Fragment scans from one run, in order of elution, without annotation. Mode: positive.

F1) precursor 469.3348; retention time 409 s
63.8957;34
81.0708;35
93.0708;26
95.0864;66
105.0707;48
107.0864;58
109.1021;48
119.0863;92
121.1020;65
123.1177;31
133.1019;48
135.1177;41
145.1019;34
147.1177;62
149.1331;27
159.1176;29
161.1335;38
163.1491;26
173.1335;29
175.1491;66
177.1648;36
187.1492;84
189.1649;88
201.1650;29
205.1599;84
207.1750;34
217.1597;40
233.1550;100

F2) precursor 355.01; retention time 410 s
165.0549;5
266.9973;1
339.9906;37
340.9943;4
355.0141;100

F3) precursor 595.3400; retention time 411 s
63.8956;10
480.2182;21
481.2205;4
494.2354;5
495.2420;30
496.2489;21
497.2545;3
511.2731;70
512.2779;17
513.2538;7
513.2810;6
529.2843;100
530.2884;21
531.3000;43
532.3026;12
571.3266;4

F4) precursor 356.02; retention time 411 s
165.0551;9
266.9992;3
268.9968;3
311.9957;4
339.9910;100
340.9946;34
341.9882;97
356.0179;98

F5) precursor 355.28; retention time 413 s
81.0706;3
95.0860;3
165.0546;4
266.9968;3
339.9904;100
340.9935;14
341.9874;11

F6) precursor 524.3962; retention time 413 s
55.0549;38
67.0549;63
69.0705;64
79.0549;37
81.0705;100
83.0498;16
83.0861;20
85.0654;8
91.0546;45
93.0703;100
95.0497;18
95.0860;75
104.1071;21
105.0703;58
107.0858;89
109.0650;8
109.1016;56
117.0701;9
119.0857;39
121.1015;29
131.0858;24
133.1014;25
135.1172;29
145.1015;27
147.1168;24
159.1169;16
184.0732;34
184.1701;24

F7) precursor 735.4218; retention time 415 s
161.0600;4
181.0715;5
193.0866;9
237.0853;3
253.0802;6
441.2376;15
457.2326;100
458.2361;15
471.2097;3
513.2592;4
514.2664;6
679.3584;10
735.4211;39

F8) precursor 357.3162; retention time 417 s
57.0707;20
67.0550;20
69.0707;42
81.0706;84
83.0864;24
93.0706;40
95.0862;100
105.0706;28
107.0862;63
109.1017;69
119.0860;36
121.1017;70
123.1173;31
133.1016;41
135.1173;50
145.1016;26
147.1171;39
149.1330;34
159.1173;44
161.1329;40
163.1483;25
173.1332;25
175.1488;19
187.1488;23
199.1488;18
227.1803;19
339.3054;24
341.9881;35

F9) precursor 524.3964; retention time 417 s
55.0551;43
67.0550;55
69.0706;47
79.0548;46
81.0706;100
83.0499;12
83.0862;12
91.0549;35
93.0706;91
95.0497;10
95.0861;72
105.0703;52
107.0861;86
109.0654;9
109.1018;73
119.0859;48
121.1017;39
123.1175;10
125.0962;13
131.0859;24
133.1012;32
135.1173;36
145.1013;15
147.1170;25
157.1017;10
159.1173;14
161.1323;14
478.9141;14

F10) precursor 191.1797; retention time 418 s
55.0550;5
57.0707;3
67.0549;2
69.0706;24
79.0548;4
81.0705;11
83.0862;14
93.0704;20
95.0861;64
96.0893;4
97.1017;10
105.0702;3
107.0860;38
108.0893;2
109.1016;36
111.1173;2
119.0860;2
121.1016;68
122.1048;4
123.1171;6
133.1011;4
135.1171;62
136.1204;5
149.1327;18
163.1483;3
191.1797;100

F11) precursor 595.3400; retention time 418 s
261.0786;10
262.0861;24
263.0928;8
280.0970;24
281.1045;12
294.0766;39
436.2267;6
447.2189;7
449.2351;26
450.2427;24
451.2513;25
452.2561;5
457.2612;7
463.2520;10
465.2676;73
466.2708;18
467.2833;100
468.2870;20
491.2592;10
495.2408;6
496.2477;6
511.2723;27
512.2751;5
513.2832;5
529.2834;21
530.2886;5
531.2990;33
532.3027;9

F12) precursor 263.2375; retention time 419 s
55.0551;11
57.0708;15
67.0550;66
69.0707;21
79.0550;12
81.0706;100
83.0862;19
91.0549;10
93.0705;21
95.0862;88
97.1018;12
105.0704;9
107.0860;17
109.1017;58
119.0861;11
121.1016;21
123.1173;25
133.1015;20
135.1172;14
137.1327;10
147.1172;14
149.1329;10
151.1484;9
161.1329;15
163.1486;10
175.1485;9
245.2270;18
263.2374;19

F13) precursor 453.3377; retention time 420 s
81.0706;48
93.0706;35
95.0862;91
107.0861;75
109.1017;80
119.0860;78
121.1017;90
133.1017;73
135.1174;42
145.1016;56
147.1173;39
149.1328;51
159.1174;42
161.1331;45
163.1123;31
163.1487;31
173.1329;47
175.1486;66
177.1643;44
187.1486;71
189.1643;41
201.1643;100
203.1803;30
205.1594;51
215.1798;31
229.1597;41
311.2380;52
407.3326;48

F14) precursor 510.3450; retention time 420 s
56.0505;4
60.0453;100
74.0608;3
163.0396;6
179.0347;18
220.0606;3
262.0873;3
264.2700;4
270.2803;3
280.0963;3
282.2802;20
294.0776;5
300.2910;12
449.2349;5
465.2687;3
467.2850;7
478.3185;45
479.3214;12

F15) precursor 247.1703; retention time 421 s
55.0552;9
69.0707;7
81.0708;8
83.0864;7
93.0707;14
95.0863;20
105.0706;13
107.0863;24
109.1020;8
119.0862;35
121.1019;12
131.0861;15
133.1018;58
134.1051;7
145.1018;27
147.1174;12
159.1174;36
161.1330;11
163.0759;10
173.0972;6
173.1332;19
177.0918;40
191.1074;6
201.1646;100
202.1680;16
203.1807;6
229.1596;9
247.1705;8

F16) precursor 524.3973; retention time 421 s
55.0550;27
67.0550;53
69.0706;62
79.0549;39
81.0705;100
83.0497;9
83.0861;19
91.0548;39
93.0704;86
95.0497;26
95.0860;61
97.1017;8
105.0705;45
107.0861;76
109.0651;17
109.1014;45
117.0703;10
119.0861;37
121.1013;45
123.1173;8
131.0856;17
133.1013;24
135.1172;23
145.1014;23
147.1173;21
149.1324;8
159.1171;19
161.1325;15

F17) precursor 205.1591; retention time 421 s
69.0706;7
81.0704;4
83.0862;4
93.0705;7
95.0860;11
105.0705;3
107.0860;28
109.1016;9
113.9642;7
119.0859;13
121.1015;23
123.1172;4
133.1013;3
135.1171;11
137.0964;3
145.1014;10
147.1172;5
149.0963;13
149.1328;10
161.1327;9
163.1120;100
163.1483;13
164.1154;9
187.1485;10
205.1590;22

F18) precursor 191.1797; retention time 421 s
55.0551;7
57.0708;4
67.0551;4
69.0707;26
79.0549;4
81.0706;12
83.0863;15
93.0706;21
95.0862;73
96.0896;4
97.1019;11
105.0703;3
107.0862;38
108.0893;2
109.1018;34
110.1051;2
121.1017;77
122.1050;5
123.1173;7
133.1015;3
135.1172;69
136.1206;5
149.1330;19
163.1482;3
191.1800;100

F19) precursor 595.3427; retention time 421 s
64.0078;8
116.9725;6
139.9882;9
245.0475;12
245.0839;7
261.0793;14
262.0864;29
263.0939;11
277.1108;6
280.0978;27
281.1053;17
294.0768;45
432.1969;13
434.2126;7
436.2292;6
447.2209;13
448.2269;6
449.2362;71
450.2414;22
451.2522;28
452.2582;7
463.2532;11
465.2688;38
466.2716;10
467.2842;100
468.2877;24
515.2696;6
531.3026;7

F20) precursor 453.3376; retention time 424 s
63.9746;33
81.0705;97
93.0704;39
95.0860;78
105.0703;35
107.0860;91
109.1016;63
119.0859;55
121.1015;90
123.1171;26
133.1014;98
135.1170;54
145.1014;43
147.1171;54
149.1326;38
159.1172;58
161.1327;47
173.1329;53
175.1482;100
177.1638;43
185.1326;29
187.1484;82
189.1636;49
199.1481;29
201.1640;99
213.1637;33
215.1795;31
295.2422;77

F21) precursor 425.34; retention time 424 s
69.0706;25
81.0705;45
93.0703;18
95.0860;100
107.0860;47
109.1016;70
119.0859;24
121.1015;49
123.1171;35
133.1015;34
135.1172;43
137.1326;31
145.1013;25
147.1170;28
149.1326;28
159.1170;22
161.1327;29
163.1484;33
173.1327;19
175.1484;18
177.1638;19
187.1482;30
189.1639;30
191.1797;25
201.1641;36
205.1590;30
215.1797;21
219.1745;60

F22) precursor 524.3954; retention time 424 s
55.0552;33
57.0707;8
67.0550;54
69.0706;59
71.0497;9
71.0861;8
79.0548;41
81.0705;100
83.0498;23
83.0861;18
91.0547;36
93.0704;78
95.0497;8
95.0860;74
105.0704;59
107.0861;61
109.0653;7
109.1017;54
119.0860;40
121.1016;35
131.0858;18
133.1012;30
135.1170;20
145.1013;20
147.1171;35
159.1168;17
173.1326;8
187.1490;8

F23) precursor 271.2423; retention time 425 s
57.0706;13
67.0549;14
69.0705;20
81.0705;50
83.0861;13
93.0704;19
95.0860;59
105.0703;20
107.0859;33
109.1015;64
119.0857;31
121.1015;29
123.1171;36
133.1013;25
135.1169;28
145.1012;19
147.1169;39
149.1326;32
159.1171;26
161.1326;42
163.1481;29
173.1328;21
175.1483;37
187.1483;25
189.1640;17
201.1639;31
215.1797;40
271.2422;100

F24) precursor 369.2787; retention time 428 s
55.0548;16
67.0547;16
69.0340;16
69.0704;100
81.0702;54
83.0858;18
93.0701;26
95.0857;56
105.0700;24
107.0856;43
109.0649;16
109.1012;45
119.0855;26
121.1011;28
123.1168;18
131.0853;43
133.1010;23
135.0802;16
135.1166;19
143.0853;16
145.1009;27
147.0801;13
147.1166;15
149.1321;14
157.1009;22
159.1165;23
171.1163;17
173.1319;14

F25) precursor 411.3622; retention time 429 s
69.0704;26
81.0704;57
83.0861;20
93.0702;24
95.0859;100
107.0859;62
109.1015;73
119.0858;42
121.1013;71
123.1170;34
133.1013;36
135.1169;69
137.1328;19
147.1169;43
149.1325;42
159.1167;23
161.1325;43
163.1481;52
173.1323;19
175.1481;33
177.1639;28
187.1482;25
189.1637;53
203.1794;34
215.1795;39
229.1952;64
327.0781;66
393.3515;26

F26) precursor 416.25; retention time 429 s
165.0549;100
166.0582;15
189.1641;6
191.1798;12
192.1832;3

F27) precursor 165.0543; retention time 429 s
72.9379;2
81.0706;2
84.9464;2
109.0653;3
113.9641;6
115.9645;39
116.9723;9
133.9750;5
137.0601;2
142.9669;1
147.0445;2
163.0392;46
165.0549;100

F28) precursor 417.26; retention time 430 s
165.0550;100
166.0583;65
167.0599;11
189.1642;5
190.1675;6
191.1803;9
192.1833;12

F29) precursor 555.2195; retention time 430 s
189.1640;3
240.9802;5
255.9679;4
280.9959;27
281.9991;20
282.9914;100
283.9941;11
395.1338;3

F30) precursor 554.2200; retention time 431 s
238.9845;8
253.9719;5
280.9955;100
281.9983;20
282.9909;35
393.1365;3

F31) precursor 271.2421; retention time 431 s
69.0704;17
81.0703;38
83.0858;10
93.0703;16
95.0858;55
105.0701;21
107.0857;32
109.1013;49
119.0856;28
121.1012;32
123.1168;25
133.1011;20
135.1166;27
145.1010;17
147.1166;32
149.1323;31
159.1166;18
161.1322;34
163.1479;25
173.1322;17
175.1479;30
177.1637;11
187.1479;24
189.1635;19
201.1635;32
215.1791;33
229.1948;9
271.2415;100

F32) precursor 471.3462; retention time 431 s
69.0704;7
81.0702;8
93.0702;5
95.0857;13
107.0859;6
109.1014;7
121.1013;7
123.1167;6
133.1012;4
135.1166;8
137.1323;7
159.1163;4
161.1323;5
227.1789;4
259.2053;7
339.2676;7
365.3209;4
366.2901;8
367.2986;11
383.3306;72
384.3344;17
407.3320;8
425.3414;31
426.3446;10
435.3256;16
453.3359;100
454.3394;29
471.3398;5

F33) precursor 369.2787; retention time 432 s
55.0549;20
67.0549;20
69.0340;20
69.0704;100
81.0703;53
83.0859;30
93.0702;28
95.0858;61
97.1015;16
105.0701;20
107.0858;46
109.1013;47
119.0856;21
121.1012;32
123.1171;16
131.0854;36
133.1012;19
135.0804;15
135.1167;20
143.0853;13
145.1012;22
147.0805;13
147.1168;16
149.1324;13
157.1012;18
159.1166;23
171.1163;14
173.1320;13

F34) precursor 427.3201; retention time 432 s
55.0549;8
57.0705;19
67.0547;7
69.0704;100
81.0703;15
83.0859;30
93.0702;11
95.0858;27
97.1014;6
105.0699;7
107.0857;19
109.1013;20
119.0854;10
121.1012;14
123.1168;11
133.1012;8
135.1167;17
137.1322;6
145.1010;9
147.1165;9
149.1322;8
159.1165;7
161.1325;9
163.1479;8
187.1479;5
381.3141;22
382.3189;6
427.3150;10

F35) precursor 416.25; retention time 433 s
165.0544;100
166.0578;14
189.1635;6
191.1792;11

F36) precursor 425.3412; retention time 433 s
69.0704;41
81.0703;53
83.0859;24
93.0702;25
95.0858;100
107.0857;58
109.1013;69
119.0855;46
121.1012;55
123.1168;36
133.1009;30
135.1167;43
137.1323;38
147.1166;31
149.1322;34
159.1165;20
161.1323;35
163.1480;35
175.1482;26
177.1634;24
187.1480;24
189.1636;26
191.1790;41
201.1636;28
203.1789;22
217.1949;26
219.1739;43
425.3421;20

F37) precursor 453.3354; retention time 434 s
81.0702;57
93.0702;35
95.0858;100
105.0698;32
107.0857;90
109.1013;75
119.0856;66
121.1011;85
123.1169;34
133.1010;74
135.1167;57
145.1010;50
147.1165;54
149.1323;39
159.1164;53
161.1322;41
163.1476;32
173.1325;36
175.1478;63
177.1633;54
187.1478;71
189.1635;91
199.1481;31
201.1636;82
203.1794;38
205.1581;33
213.1634;29
407.3308;27

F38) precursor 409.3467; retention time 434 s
69.0704;22
81.0704;28
93.0703;18
95.0859;100
99.0808;90
105.0701;16
107.0858;42
109.1014;54
119.0857;23
121.1013;43
123.1169;20
131.0856;16
133.1012;31
135.1168;34
145.1011;26
147.1168;33
149.1324;19
159.1168;26
161.1324;23
165.1273;20
173.1324;25
175.1480;25
187.1480;34
189.1636;24
193.1587;18
201.1636;28
203.1793;15
215.1792;18

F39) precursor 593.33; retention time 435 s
478.2010;24
479.2034;5
492.2161;7
493.2241;26
494.2307;16
509.2556;55
510.2596;13
511.2381;11
512.2299;3
527.2667;100
528.2700;23
529.2823;43
530.2858;11
569.3129;7
570.3110;3

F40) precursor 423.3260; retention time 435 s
69.0704;6
81.0703;7
83.0860;4
93.0702;4
95.0859;8
107.0857;6
109.1014;7
119.0855;4
121.1012;7
123.1169;5
133.1010;6
135.1166;6
145.1011;3
147.1165;5
149.1324;3
159.1166;5
161.1323;4
173.1324;4
175.1478;3
185.1324;4
187.1477;4
201.1273;10
201.1635;3
203.1429;24
205.1585;20
217.1589;3
219.1741;4
423.3254;100

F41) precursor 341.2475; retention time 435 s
79.0549;5
81.0706;7
93.0705;13
95.0861;30
105.0704;9
107.0860;100
108.0893;6
109.1016;18
119.0859;15
121.1016;56
131.0858;5
133.1014;9
135.1172;8
145.1015;7
147.1171;8
159.1171;6
161.1327;11
173.1329;11
175.1485;17
185.1331;7
187.1484;26
199.1484;6
201.1641;8
225.1641;5
239.1800;5
295.2424;25
296.2461;5
341.2471;6

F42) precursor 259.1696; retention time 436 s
81.0705;5
93.0706;3
95.0862;4
105.0704;5
107.0860;8
119.0860;7
131.0858;7
133.1015;4
143.0858;9
145.1015;8
157.1015;12
159.1170;3
171.1171;18
173.1325;3
177.0913;4
185.1329;7
189.0915;3
213.1642;100
214.1675;15
231.1747;5
259.1699;11

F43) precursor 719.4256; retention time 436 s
94.0268;2
163.0485;1
301.1781;1
370.1991;8
371.2047;1
441.2370;20
442.2409;3
719.4255;100

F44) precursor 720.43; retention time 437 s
94.0269;3
163.0477;2
301.1787;2
370.1994;12
371.2027;4
441.2368;27
442.2400;12
443.2444;1
720.4285;100

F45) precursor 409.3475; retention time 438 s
63.9756;16
69.0705;24
81.0704;29
83.0860;19
93.0702;16
95.0859;100
99.0808;81
107.0858;36
109.1015;54
119.0856;19
121.1013;39
123.1170;25
131.0856;16
133.1012;29
135.1168;33
145.1013;23
147.1167;34
149.1327;20
159.1167;21
161.1323;23
165.1275;20
173.1324;25
175.1481;24
187.1480;34
189.1635;24
201.1638;27
203.1793;16
215.1797;17

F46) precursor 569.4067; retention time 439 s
60.0455;2
69.0708;2
81.0711;2
89.0607;11
101.0622;2
133.0867;3
133.1026;2
195.1205;2
276.9207;2
325.9226;2
435.2741;2
535.2270;2
543.8990;2
569.4062;100

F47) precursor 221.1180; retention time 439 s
59.0500;8
69.0707;3
133.0652;4
135.0808;3
137.0602;90
138.0635;6
143.0859;4
148.0524;7
151.0759;23
161.0602;9
162.0679;5
163.0758;37
164.0794;3
165.0551;35
166.0586;3
174.0681;30
175.0758;25
175.1117;4
177.0555;3
177.0915;11
178.0630;20
179.0707;29
188.0838;18
191.1073;6
193.1230;5
203.1073;52
204.1106;6
221.1178;100

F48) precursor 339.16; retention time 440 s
132.9960;14
144.9960;11
155.0165;13
156.9962;10
159.0116;17
167.0167;12
169.0321;17
171.0118;18
172.9908;27
173.0271;18
174.9908;10
176.9858;50
181.0325;8
183.0478;11
184.9910;9
185.0262;15
187.0066;37
189.0062;16
190.0094;10
191.0014;100
195.0480;8
201.0222;18
203.0017;14
205.0173;26
213.0223;10
217.0173;11
227.0376;15
241.0537;10

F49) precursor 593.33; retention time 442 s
245.0481;26
245.0840;13
247.0639;11
247.0997;13
249.1163;12
261.0787;14
278.0834;11
279.0901;45
395.1901;11
430.1806;19
432.1976;19
434.2115;12
445.2060;23
447.2213;100
448.2281;61
449.2369;39
450.2436;20
461.2390;22
462.2549;13
463.2534;85
464.2561;22
465.2693;91
466.2734;13
509.2587;24
513.2519;9
527.2686;35
528.2768;11
529.2854;25

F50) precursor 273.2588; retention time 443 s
55.0549;14
67.0548;16
69.0705;49
81.0703;71
83.0859;22
93.0703;31
95.0859;98
97.1015;21
105.0701;20
107.0858;65
109.1014;100
119.0856;26
121.1013;63
123.1169;70
133.1011;21
135.1167;57
137.1322;26
147.1169;34
149.1324;93
161.1324;43
163.1481;64
175.1480;26
177.1637;30
189.1639;37
191.1789;15
203.1792;27
217.1951;39
273.2571;42

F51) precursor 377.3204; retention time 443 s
55.0549;4
57.0706;17
67.0549;3
69.0705;100
70.0738;8
81.0704;19
83.0860;24
95.0859;6
107.0857;5
109.1014;7
121.1014;4
157.1011;13
159.1169;8
171.1167;3
183.1167;6
197.1328;3
199.1481;4
211.1481;4
237.1637;3
251.1791;7
252.1861;10
253.1932;6
377.3202;6

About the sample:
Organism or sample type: Euphorbiaceae
Instrument: Q-Exactive Plus
Preparation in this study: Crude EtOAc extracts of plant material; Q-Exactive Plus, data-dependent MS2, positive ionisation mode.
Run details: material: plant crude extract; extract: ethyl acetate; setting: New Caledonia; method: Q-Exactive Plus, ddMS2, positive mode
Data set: New Caledonian Euphorbiaceae part1
